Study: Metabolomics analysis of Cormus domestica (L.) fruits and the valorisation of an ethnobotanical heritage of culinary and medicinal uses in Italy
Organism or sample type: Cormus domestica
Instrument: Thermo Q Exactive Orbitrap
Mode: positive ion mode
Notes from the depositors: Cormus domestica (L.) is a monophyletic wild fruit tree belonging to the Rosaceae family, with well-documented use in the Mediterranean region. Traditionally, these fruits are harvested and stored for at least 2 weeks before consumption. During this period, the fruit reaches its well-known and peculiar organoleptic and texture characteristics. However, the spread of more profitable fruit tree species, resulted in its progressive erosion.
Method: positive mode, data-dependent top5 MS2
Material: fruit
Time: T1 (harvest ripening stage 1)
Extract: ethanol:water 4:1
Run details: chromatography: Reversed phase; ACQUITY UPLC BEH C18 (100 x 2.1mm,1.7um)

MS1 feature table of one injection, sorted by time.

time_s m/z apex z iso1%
562 200.2007 1.8e6 - -
562 185.0571 9.6e5 - -
562 177.0910 6.4e5 - -
562 487.3414 1.8e6 - -
562 469.3307 1.0e6 - -
562 297.2039 5.4e5 - -
563 201.0883 3.7e6 - -
563 161.0959 3.0e6 1 12
563 159.1166 2.6e6 - -
563 255.1928 1.9e6 - -
563 177.1272 1.4e6 - -
563 305.1506 1.3e6 - -
563 349.1409 1.1e6 - -
563 175.1115 9.4e5 - -
563 312.2531 8.7e5 - -
563 193.1225 7.3e5 - -
564 273.1822 1.3e6 - -
565 255.2428 1.6e6 - -
565 292.2245 7.2e5 - -
565 137.0595 5.6e5 - -
566 251.1629 1.1e6 - -
566 299.2193 5.7e5 - -
567 579.2926 5.9e6 - -
567 317.1148 4.3e6 - -
567 324.2167 2.8e6 - -
567 338.2322 2.6e6 - -
567 150.0265 2.1e6 - -
567 361.1983 1.1e6 - -
567 511.3392 1.0e6 - -
567 191.1429 7.2e5 - -
567 135.0803 7.0e5 - -
568 286.2739 1.2e6 - -
568 278.2477 7.1e5 - -
568 478.3371 5.6e5 - -
569 280.2610 4.7e6 1 21
569 349.2711 4.5e6 1 19
569 333.2033 1.2e6 - -
569 211.1092 1.2e6 - -
569 240.2683 1.0e6 - -
569 309.2786 9.0e5 - -
569 281.2087 5.3e5 - -
570 318.2401 3.5e6 1 19
570 313.1432 2.8e6 - -
570 326.2453 1.9e6 - -
570 98.9840 1.6e6 - -
570 351.0992 7.8e5 - -
570 338.2662 6.2e6 1 22
570 173.9848 3.9e6 - -
570 296.2583 1.4e6 - -
570 271.2200 1.4e6 - -
570 295.1668 1.4e6 - -
570 329.3160 8.5e5 - -
571 259.1902 3.1e6 - -
571 323.2192 9.7e5 - -
571 403.2815 9.4e5 - -
571 559.3238 9.0e5 - -
571 435.3079 5.3e5 - -
572 317.1147 5.9e6 1 19
572 324.2165 4.9e6 1 20
572 338.2320 4.1e6 1 19
572 363.1110 2.6e6 - -
572 141.9584 2.2e6 - -
572 310.2351 2.2e6 - -
572 369.1282 2.1e6 - -
572 121.0283 1.5e6 - -
572 310.2007 1.5e6 - -
572 288.2532 1.5e6 - -
572 387.0776 1.2e6 - -
572 481.2041 7.8e5 - -
572 352.2476 7.7e5 - -
572 379.0833 7.4e5 - -
572 407.2036 5.9e5 - -
572 195.0654 5.4e5 - -
573 251.2004 6.5e6 - -
573 377.2660 2.2e6 1 33
573 347.2552 1.8e6 - -
573 191.1792 1.3e6 - -
573 283.1878 9.3e5 - -
573 355.2840 6.6e5 - -
574 346.3100 1.5e6 - -
574 339.2503 9.0e5 - -
575 348.3258 5.2e6 - -
575 258.2790 5.0e6 - -
575 315.1934 2.5e6 1 20
575 265.1771 1.8e6 - -
575 293.2448 1.7e6 - -
575 93.0545 1.3e6 - -
576 317.2086 5.2e6 1 20
576 277.2161 4.7e6 1 16
576 361.2217 4.1e6 - -
576 91.0543 3.0e6 - -
576 91.0525 1.7e6 - -
576 83.0816 1.6e6 - -
576 378.2486 1.5e6 - -
576 333.3554 9.2e5 - -
576 359.2549 8.6e5 - -
576 216.9224 5.4e5 - -
577 293.1722 3.4e6 - -
577 333.2033 1.8e6 - -
577 495.3447 1.0e6 - -
577 267.1932 6.8e5 - -
577 295.1879 6.2e6 - -
577 222.1826 4.3e6 - -
577 291.1930 1.8e6 - -
577 273.2058 1.7e6 - -
578 293.2086 6.6e6 1 15
578 285.2423 2.8e6 1 17
578 271.2265 1.6e6 - -
578 366.2920 9.2e5 - -
579 173.0782 1.3e6 - -
579 284.3310 1.3e6 - -
580 423.3078 7.2e5 - -
580 377.2297 5.7e5 - -
581 365.2660 3.9e6 1 19
581 473.3621 2.0e6 - -
581 455.3516 1.6e6 - -
581 287.1980 1.4e6 - -
581 275.1980 8.7e5 - -
581 191.1793 8.1e5 - -
581 297.2037 7.9e5 - -
582 157.0833 1.6e6 - -
582 279.1929 5.7e6 1 16
582 257.2109 2.7e6 - -
582 303.1693 2.2e6 - -
582 235.1666 1.5e6 - -
582 217.1043 1.1e6 - -
583 313.2735 2.4e6 1 20
583 265.1773 1.4e6 - -
583 379.2816 1.1e6 - -
583 305.2448 1.0e6 - -
583 298.2739 5.9e5 - -
584 299.2579 1.3e6 - -
584 281.2473 9.7e5 - -
584 467.3492 8.4e5 - -
584 425.2871 5.7e5 - -
585 320.2558 5.0e6 1 20
585 280.2634 1.6e6 - -
585 214.2163 1.6e6 - -
585 265.2136 7.4e5 - -
586 310.2375 3.7e6 - -
586 291.1929 2.9e6 - -
586 411.0934 1.8e6 - -
586 342.3000 1.7e6 - -
586 345.2034 1.6e6 - -
586 255.2317 1.6e6 - -
586 139.1116 1.3e6 - -
586 107.0490 1.2e6 - -
586 318.2637 1.0e6 - -
586 369.2610 8.4e5 - -
586 121.1010 8.1e5 - -
586 391.2451 6.4e5 - -
586 283.1490 4.5e6 - -
586 361.2710 4.1e6 1 24
586 290.2324 4.0e6 - -
586 305.1309 3.0e6 - -
586 339.2892 2.8e6 - -
586 104.1068 1.7e6 - -
586 349.2346 1.5e6 - -
586 342.2223 8.7e5 - -
586 255.1929 6.7e5 - -
586 253.2158 5.7e5 - -
587 456.2690 2.9e6 - -
587 497.8176 2.6e6 - -
587 434.2560 2.2e6 2 53
587 453.7914 1.9e6 - -
587 247.2266 1.5e6 - -
587 107.0702 1.1e6 - -
587 495.3424 9.7e5 - -
587 379.2452 8.2e5 - -
587 435.2717 8.0e5 - -
588 544.3214 4.4e6 - -
588 500.2953 4.4e6 2 53
588 522.3084 4.3e6 2 58
588 566.3346 3.8e6 - -
588 478.2821 3.7e6 2 55
588 519.8308 2.6e6 2 58
588 588.3477 2.5e6 - -
588 541.8439 2.2e6 - -
588 141.9584 2.0e6 - -
588 96.9625 6.0e5 - -
588 103.1310 5.4e5 - -
589 111.1167 5.2e6 - -
589 304.2481 4.3e6 - -
589 287.2215 2.7e6 - -
589 439.3392 1.5e6 - -
589 523.3256 8.5e5 - -
589 367.2821 5.3e5 - -
589 313.2347 3.5e6 1 16
589 330.3364 1.4e6 - -
589 307.2607 9.5e5 - -
589 300.2896 9.3e5 - -
589 171.0987 9.2e5 - -
589 471.3467 7.4e5 - -
589 209.1898 6.6e5 - -
590 277.2161 5.6e6 1 17
590 493.3285 2.8e6 1 28
590 335.2189 2.3e6 - -
590 315.1565 2.3e6 - -
590 339.1906 2.2e6 - -
590 393.2608 1.6e6 1 24
